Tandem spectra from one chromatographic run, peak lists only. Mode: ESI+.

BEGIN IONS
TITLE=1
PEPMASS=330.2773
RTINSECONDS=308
256.163 4
314.251 12
328.264 8
330.281 100
END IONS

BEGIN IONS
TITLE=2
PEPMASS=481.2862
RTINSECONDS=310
284.183 3
437.291 3
439.301 14
441.304 15
442.312 6
443.316 3
459.318 4
479.248 4
479.365 5
481.283 100
END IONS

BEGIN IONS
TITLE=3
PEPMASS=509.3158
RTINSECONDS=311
140.135 5
337.094 5
465.324 24
466.319 17
467.334 7
468.325 7
469.351 5
483.322 6
507.337 9
509.313 100
END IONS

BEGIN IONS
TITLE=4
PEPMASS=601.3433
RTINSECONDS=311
328.162 62
329.169 13
330.171 3
505.287 10
559.380 3
561.408 4
598.372 5
599.323 29
599.489 3
601.349 100
END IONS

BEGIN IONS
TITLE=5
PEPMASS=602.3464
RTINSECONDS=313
150.119 22
328.162 100
329.172 43
561.399 15
563.426 16
565.348 11
599.331 24
600.331 21
600.534 13
602.355 99
END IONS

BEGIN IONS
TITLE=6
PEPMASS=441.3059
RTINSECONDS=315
315.159 6
438.371 5
439.347 100
441.304 84
END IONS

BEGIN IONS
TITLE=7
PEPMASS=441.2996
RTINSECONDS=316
315.149 13
371.163 7
397.317 5
438.370 5
439.349 98
441.306 100
END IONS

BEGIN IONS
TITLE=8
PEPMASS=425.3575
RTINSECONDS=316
342.849 4
385.189 4
423.196 3
423.322 56
425.354 100
END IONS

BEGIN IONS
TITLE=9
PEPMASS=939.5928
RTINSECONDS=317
219.176 12
259.169 15
455.795 10
464.767 8
527.288 10
661.410 9
935.569 12
936.569 9
937.574 45
939.591 100
END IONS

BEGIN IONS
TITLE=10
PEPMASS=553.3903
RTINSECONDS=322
270.274 4
311.289 4
386.220 5
550.625 15
551.373 18
551.631 6
553.392 100
END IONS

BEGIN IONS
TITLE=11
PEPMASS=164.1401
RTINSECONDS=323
134.089 19
135.099 20
149.117 56
150.117 6
162.104 4
164.141 100
END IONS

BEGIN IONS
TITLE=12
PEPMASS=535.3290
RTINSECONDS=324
363.170 7
365.156 8
441.216 28
491.326 15
492.330 6
493.352 12
497.276 100
498.295 8
532.841 6
533.405 18
END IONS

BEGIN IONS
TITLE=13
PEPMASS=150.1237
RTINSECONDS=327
120.073 2
134.091 9
135.099 67
136.104 8
150.124 100
END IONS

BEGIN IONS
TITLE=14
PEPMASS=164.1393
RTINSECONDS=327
134.090 15
135.097 14
148.103 3
149.114 29
150.117 6
164.139 100
END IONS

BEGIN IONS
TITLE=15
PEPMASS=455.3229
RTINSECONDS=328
261.213 6
452.369 5
453.371 100
END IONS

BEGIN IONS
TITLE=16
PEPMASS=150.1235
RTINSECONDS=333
120.076 3
134.091 8
135.098 60
136.101 5
150.123 100
END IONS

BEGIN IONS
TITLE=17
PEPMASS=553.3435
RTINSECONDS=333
441.214 14
442.214 4
497.277 100
498.280 27
499.283 3
550.626 21
551.347 3
551.634 9
END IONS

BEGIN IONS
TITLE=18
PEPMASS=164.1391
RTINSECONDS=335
134.091 8
135.099 32
136.104 4
148.111 10
149.113 29
150.114 5
164.139 100
END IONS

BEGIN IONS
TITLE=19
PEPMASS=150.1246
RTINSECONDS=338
120.072 3
134.090 12
135.099 67
136.103 7
150.123 100
END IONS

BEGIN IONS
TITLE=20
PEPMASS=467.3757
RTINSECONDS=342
283.241 41
328.323 25
427.352 59
464.257 40
464.376 25
465.371 100
465.731 38
END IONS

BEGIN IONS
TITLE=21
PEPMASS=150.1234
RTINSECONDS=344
134.089 8
135.098 56
136.102 7
150.123 100
END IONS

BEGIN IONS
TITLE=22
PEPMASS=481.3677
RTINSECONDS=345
263.199 19
264.200 2
265.209 1
312.178 1
313.182 9
314.186 1
315.187 2
478.353 1
479.379 1
481.366 100
END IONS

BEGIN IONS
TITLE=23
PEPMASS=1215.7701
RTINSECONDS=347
313.179 52
314.180 7
553.390 100
554.393 20
555.403 4
681.462 4
683.413 6
685.460 4
END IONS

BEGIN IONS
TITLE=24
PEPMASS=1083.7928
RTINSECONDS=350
263.197 5
313.181 92
314.186 16
315.180 5
553.390 100
554.394 27
555.392 11
END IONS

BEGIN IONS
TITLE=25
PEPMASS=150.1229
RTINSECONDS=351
120.073 2
134.091 9
135.098 67
136.101 10
150.122 100
END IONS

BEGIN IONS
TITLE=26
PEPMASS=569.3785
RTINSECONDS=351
150.119 4
226.949 10
283.259 4
329.181 4
401.200 6
529.354 4
565.381 4
567.285 3
567.478 6
569.385 100
END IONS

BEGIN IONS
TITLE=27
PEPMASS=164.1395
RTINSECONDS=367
134.089 10
135.099 30
136.100 3
148.103 6
149.116 34
150.114 3
164.138 100
END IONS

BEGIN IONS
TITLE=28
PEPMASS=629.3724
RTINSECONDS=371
226.946 1
496.271 1
518.352 1
585.656 1
589.426 1
627.555 1
629.369 100
END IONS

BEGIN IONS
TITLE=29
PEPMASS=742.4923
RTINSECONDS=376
701.430 100
702.432 45
703.437 14
719.427 3
END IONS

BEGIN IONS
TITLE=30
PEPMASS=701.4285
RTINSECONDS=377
158.960 3
226.950 25
617.375 4
618.367 4
629.335 7
645.380 11
646.361 4
691.695 5
699.352 3
701.430 100
END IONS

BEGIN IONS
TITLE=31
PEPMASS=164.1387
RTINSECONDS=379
134.090 27
135.098 39
136.097 5
149.114 45
150.116 6
164.139 100
END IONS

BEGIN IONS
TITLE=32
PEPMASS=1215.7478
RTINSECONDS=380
226.949 10
608.432 14
700.271 8
1103.652 10
1158.689 11
1159.703 40
1160.706 27
1211.791 11
1213.731 68
1215.752 100
END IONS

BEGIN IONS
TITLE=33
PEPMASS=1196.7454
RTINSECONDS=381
608.415 100
609.418 58
610.419 10
1196.741 7
END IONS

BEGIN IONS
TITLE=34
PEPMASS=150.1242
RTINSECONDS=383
120.073 4
134.089 11
135.099 72
136.101 7
150.123 100
END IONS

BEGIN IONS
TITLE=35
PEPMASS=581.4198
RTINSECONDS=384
263.195 7
291.229 6
312.166 4
313.179 81
314.184 23
315.179 6
341.210 100
342.211 18
343.210 8
581.414 56
END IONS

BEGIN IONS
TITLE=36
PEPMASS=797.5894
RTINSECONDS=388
150.125 2
219.175 3
592.841 2
797.584 100
END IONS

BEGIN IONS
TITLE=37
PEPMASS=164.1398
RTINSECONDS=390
134.088 15
135.097 32
136.105 5
148.111 7
149.113 34
164.139 100
END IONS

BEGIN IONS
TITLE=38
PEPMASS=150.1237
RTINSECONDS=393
120.073 2
134.091 11
135.098 61
136.101 8
150.123 100
END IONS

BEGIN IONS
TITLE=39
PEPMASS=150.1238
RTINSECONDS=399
134.089 8
135.098 55
136.101 8
150.123 100
END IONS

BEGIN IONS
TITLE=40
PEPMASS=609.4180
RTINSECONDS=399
150.122 4
230.927 2
369.210 2
417.794 1
441.224 3
442.222 2
479.268 5
492.773 1
497.269 1
609.416 100
END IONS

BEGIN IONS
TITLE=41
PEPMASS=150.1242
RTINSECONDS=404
120.073 3
134.090 8
135.098 57
136.102 6
150.123 100
END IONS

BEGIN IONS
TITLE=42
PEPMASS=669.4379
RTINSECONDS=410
667.107 1
669.437 100
END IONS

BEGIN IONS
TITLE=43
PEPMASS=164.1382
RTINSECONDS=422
120.070 14
134.089 22
135.095 33
136.098 4
148.106 22
149.113 32
150.118 5
164.138 100
END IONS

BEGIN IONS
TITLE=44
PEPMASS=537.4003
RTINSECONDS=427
369.208 1
537.398 100
END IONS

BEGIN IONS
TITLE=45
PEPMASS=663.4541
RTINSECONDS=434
327.078 12
383.137 35
384.143 8
439.200 68
440.201 15
495.263 100
496.266 30
551.326 44
552.331 20
607.391 13
END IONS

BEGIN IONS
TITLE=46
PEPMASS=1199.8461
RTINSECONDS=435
537.393 100
538.396 29
539.397 8
685.432 44
686.437 20
687.443 4
END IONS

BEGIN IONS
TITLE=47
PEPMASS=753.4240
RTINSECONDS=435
685.435 100
686.435 41
687.440 10
END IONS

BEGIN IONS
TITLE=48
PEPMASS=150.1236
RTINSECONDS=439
120.071 3
134.089 9
135.097 60
136.100 7
150.123 100
END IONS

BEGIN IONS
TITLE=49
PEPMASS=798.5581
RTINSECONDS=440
121.084 5
134.085 3
136.106 100
137.106 16
537.404 3
685.437 5
795.561 14
796.565 21
END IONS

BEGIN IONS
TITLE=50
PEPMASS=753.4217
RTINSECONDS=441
538.462 7
683.423 9
685.434 100
686.430 43
687.438 13
688.445 7
709.395 5
711.386 10
750.479 8
END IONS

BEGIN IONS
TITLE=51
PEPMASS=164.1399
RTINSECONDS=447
134.089 20
135.095 30
148.092 4
149.113 49
150.123 5
164.137 100
END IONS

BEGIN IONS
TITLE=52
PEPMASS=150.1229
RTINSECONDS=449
134.089 9
135.097 49
136.101 8
150.122 100
END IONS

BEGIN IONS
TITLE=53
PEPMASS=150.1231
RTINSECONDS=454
120.074 2
122.090 2
134.090 7
135.098 63
136.100 8
150.124 100
END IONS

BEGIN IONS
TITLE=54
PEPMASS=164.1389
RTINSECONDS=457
134.092 22
135.098 27
148.107 11
149.114 46
150.119 3
164.138 100
END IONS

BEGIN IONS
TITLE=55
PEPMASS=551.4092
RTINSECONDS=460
369.198 4
370.203 4
383.226 3
422.748 3
509.389 2
511.400 4
549.393 4
551.410 100
END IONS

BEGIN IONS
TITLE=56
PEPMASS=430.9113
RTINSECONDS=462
158.958 10
398.352 3
413.359 6
428.389 100
429.394 50
END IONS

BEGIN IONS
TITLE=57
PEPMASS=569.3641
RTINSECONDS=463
158.965 15
226.951 20
525.423 4
526.413 3
566.556 4
567.268 3
567.441 3
569.364 100
END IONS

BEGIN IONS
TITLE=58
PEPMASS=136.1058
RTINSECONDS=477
120.070 15
121.083 46
122.082 9
136.107 100
END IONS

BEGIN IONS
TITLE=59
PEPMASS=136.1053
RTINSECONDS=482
121.081 36
134.097 4
136.106 100
END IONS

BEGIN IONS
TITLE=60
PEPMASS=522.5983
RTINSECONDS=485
298.905 3
522.594 100
END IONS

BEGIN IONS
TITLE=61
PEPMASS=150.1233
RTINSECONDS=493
120.072 3
134.090 10
135.098 58
136.102 4
150.123 100
END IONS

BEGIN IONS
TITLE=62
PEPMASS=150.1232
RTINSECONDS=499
134.089 9
135.098 69
136.100 6
150.124 100
END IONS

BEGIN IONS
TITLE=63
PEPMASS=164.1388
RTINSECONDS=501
134.090 11
135.101 8
136.101 14
146.076 4
148.105 6
149.117 22
150.117 4
164.139 100
END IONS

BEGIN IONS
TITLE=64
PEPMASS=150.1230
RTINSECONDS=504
120.070 2
134.091 13
135.098 59
136.101 7
150.123 100
END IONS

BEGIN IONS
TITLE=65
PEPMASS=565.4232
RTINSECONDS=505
158.959 32
226.949 54
523.436 7
524.379 4
525.399 7
526.413 4
565.424 100
END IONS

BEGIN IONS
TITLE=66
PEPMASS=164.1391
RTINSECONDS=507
134.089 20
135.098 18
148.101 6
149.113 25
150.120 5
162.116 3
164.138 100
END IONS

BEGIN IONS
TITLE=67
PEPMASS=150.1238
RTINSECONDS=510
120.073 3
134.090 11
135.098 68
136.101 10
150.123 100
END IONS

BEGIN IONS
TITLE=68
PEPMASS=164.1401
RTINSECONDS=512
134.090 16
135.100 25
148.105 19
149.116 38
150.113 5
151.122 4
164.139 100
END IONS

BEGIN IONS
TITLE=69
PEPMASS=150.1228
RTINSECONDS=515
134.090 8
135.098 56
136.102 6
150.123 100
END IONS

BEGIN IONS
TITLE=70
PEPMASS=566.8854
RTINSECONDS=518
158.962 55
226.950 100
230.928 7
298.907 5
362.937 7
523.948 5
525.452 6
531.294 18
531.797 9
532.281 5
END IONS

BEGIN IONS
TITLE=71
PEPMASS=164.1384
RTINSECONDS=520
134.091 10
135.096 19
136.098 5
148.109 9
149.116 32
150.117 10
164.138 100
END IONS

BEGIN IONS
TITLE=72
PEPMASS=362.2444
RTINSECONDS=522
162.928 53
202.103 60
235.884 59
274.860 100
280.868 79
298.891 68
307.378 51
313.209 58
317.885 70
325.856 59
END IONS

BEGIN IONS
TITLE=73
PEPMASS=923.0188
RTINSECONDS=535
321.928 16
431.944 12
433.943 13
545.937 15
565.959 34
658.327 13
677.979 46
789.987 100
790.985 14
923.010 58
END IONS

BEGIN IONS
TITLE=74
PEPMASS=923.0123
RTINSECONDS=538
247.935 23
321.926 37
341.932 21
451.959 19
565.959 46
657.972 18
677.982 70
678.977 17
789.996 58
923.013 100
END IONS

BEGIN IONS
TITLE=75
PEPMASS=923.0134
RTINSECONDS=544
321.934 28
339.936 18
451.952 16
453.954 15
563.963 15
565.964 40
677.976 73
789.999 66
790.995 17
923.015 100
END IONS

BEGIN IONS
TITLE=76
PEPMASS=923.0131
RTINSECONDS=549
319.928 18
321.927 21
431.945 23
433.936 19
453.942 21
565.957 46
566.954 20
677.977 72
789.986 77
923.009 100
END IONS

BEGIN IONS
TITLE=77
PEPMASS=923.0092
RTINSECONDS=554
299.919 17
319.933 18
321.929 32
433.938 16
453.950 20
565.962 30
677.975 53
678.976 22
789.991 91
923.011 100
END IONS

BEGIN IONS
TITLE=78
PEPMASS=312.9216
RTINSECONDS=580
224.888 5
258.898 22
260.053 9
260.903 7
269.922 8
276.904 45
290.889 10
294.917 100
295.916 15
296.915 13
END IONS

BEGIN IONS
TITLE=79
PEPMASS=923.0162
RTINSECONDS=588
321.930 54
431.939 19
433.933 18
453.951 19
565.967 37
657.971 24
677.984 95
678.971 17
789.993 86
923.022 100
END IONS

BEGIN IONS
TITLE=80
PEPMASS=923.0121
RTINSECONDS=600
321.931 24
341.937 19
433.956 15
453.944 31
545.964 14
565.964 36
677.972 73
678.969 17
789.991 99
923.010 100
END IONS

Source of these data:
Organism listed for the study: Multiple
MS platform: micrOTOF-Q II
Preparation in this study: Ethyl acetate extracts of isolate cultures; LC-MS on micrOTOF-Q II.
This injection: extract: ethyl acetate; strain: isolate 209
Accession: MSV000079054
